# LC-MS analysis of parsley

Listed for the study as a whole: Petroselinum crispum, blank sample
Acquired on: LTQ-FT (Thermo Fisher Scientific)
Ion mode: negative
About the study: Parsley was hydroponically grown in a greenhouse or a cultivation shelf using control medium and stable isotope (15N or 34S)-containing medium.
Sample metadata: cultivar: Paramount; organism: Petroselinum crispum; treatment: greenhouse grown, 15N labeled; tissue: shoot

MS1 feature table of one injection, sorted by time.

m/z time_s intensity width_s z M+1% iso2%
1335.362 3395 1.1e5 14 1 65 27
1087.312 3397 6.0e5 16 1 57 21
1174.265 3401 1.6e5 18 1 30 14
557.114 3401 1.3e5 37 1 9 -
1173.307 3402 7.7e6 11 1 58 21
1029.270 3404 1.1e6 19 1 55 18
471.131 3404 8.0e5 26 1 21 2
1423.363 3406 1.6e5 13 2 169 -
349.093 3406 1.1e5 10 - - -
469.151 3408 1.9e5 54 - - -
959.321 3408 1.1e5 17 1 55 13
513.140 3418 5.0e6 34 1 24 -
1115.218 3418 5.0e5 26 1 37 21
1115.195 3418 2.1e5 28 1 39 25
1115.265 3420 2.8e7 26 1 59 21
557.130 3420 2.1e7 36 1 25 4
1394.340 3420 5.8e5 26 2 159 -
1396.346 3420 2.2e5 24 - - -
1115.771 3422 2.6e5 22 1 27 5
1115.319 3422 1.0e5 28 1 65 -
557.144 3422 1.0e5 34 - - -
349.093 3424 1.4e5 26 - - -
1395.845 3426 4.2e5 26 - - -
560.139 3426 1.2e5 37 - - -
831.235 3447 3.5e5 16 1 37 8
925.481 3489 1.3e5 15 1 53 14
943.266 3509 1.4e5 15 1 49 16
471.129 3511 9.0e5 20 1 22 1
733.197 3518 9.3e5 17 1 33 6
689.208 3518 3.9e5 17 1 31 5
649.141 3518 2.4e5 9 1 28 5
605.152 3518 1.5e5 12 1 25 3
615.171 3551 7.5e5 20 1 29 4
933.319 3554 1.5e5 15 1 49 14
689.208 3564 1.1e5 19 1 30 6
981.305 3585 1.2e5 16 1 51 14
513.140 3591 6.3e5 26 1 26 -
557.130 3591 5.0e5 26 1 26 3
1173.308 3617 1.1e5 93 1 58 21
1029.267 3626 2.3e5 83 1 53 17
1115.263 3648 2.9e5 95 1 55 -
649.140 3656 2.2e5 12 1 30 4
605.151 3656 1.5e5 12 1 24 4
1035.485 3805 1.0e5 24 1 50 12
927.442 3852 3.8e5 14 1 47 11
1005.475 3858 1.1e5 35 1 49 13
693.333 3933 3.1e5 18 1 31 5
721.364 4324 1.2e6 20 1 36 8
675.359 4324 2.6e5 20 1 33 5
531.281 4396 5.9e5 18 1 24 2
251.071 4413 2.2e6 28 1 10 1
251.071 4434 3.6e5 10 - - -
293.176 4446 4.2e5 10 1 13 1
649.140 4487 1.6e5 33 1 27 5
475.260 4495 1.0e5 18 1 20 1
727.238 4552 1.0e6 19 1 42 10
641.354 4557 1.0e5 60 1 31 5
723.380 4580 2.7e5 17 1 35 6
563.312 4598 2.4e5 20 1 28 3
605.151 4609 2.2e5 52 1 26 4
477.275 4698 4.7e5 20 1 21 1
699.380 4766 8.5e5 20 1 34 7
653.375 4769 2.5e5 20 1 33 5
477.275 4777 5.8e5 19 1 21 1
565.327 4830 5.3e5 26 1 27 3
559.312 4865 4.2e5 23 1 30 4
565.327 4918 1.1e6 23 1 28 4
505.307 4918 1.1e5 23 1 23 2
709.228 4940 1.2e5 19 1 38 8
431.244 4985 1.3e6 26 1 22 2
453.275 5010 7.6e5 24 1 19 1
431.244 5035 2.2e5 29 1 22 2
605.151 5090 1.3e5 28 1 29 4
541.327 5221 1.1e6 28 1 25 3
481.307 5221 1.1e5 31 1 21 2
869.489 5515 1.3e5 56 1 46 11
915.495 5521 1.4e5 50 1 47 12
605.151 5648 1.4e5 15 1 27 4
679.406 5712 9.3e5 41 1 39 9
725.412 5720 6.0e5 29 1 40 9
737.411 5750 3.1e5 21 1 41 9
919.520 5963 1.7e5 26 1 55 15
821.469 6009 2.2e5 14 1 42 9
753.443 6040 3.9e5 21 1 40 8
707.437 6040 2.7e5 23 1 38 7
765.443 6055 1.4e5 15 1 36 8
807.490 6096 2.4e5 15 1 47 10
999.864 6209 1.2e5 203 - - -
953.547 6264 6.8e5 21 1 55 16
605.150 6310 5.4e6 10 1 28 5
649.141 6310 5.0e5 10 1 27 5
703.060 6310 4.2e5 12 1 24 4
1299.292 6310 3.3e5 10 1 56 23
563.141 6310 1.2e5 17 1 26 5
617.060 6312 1.1e5 22 1 23 4
802.985 6312 1.0e5 19 1 36 13
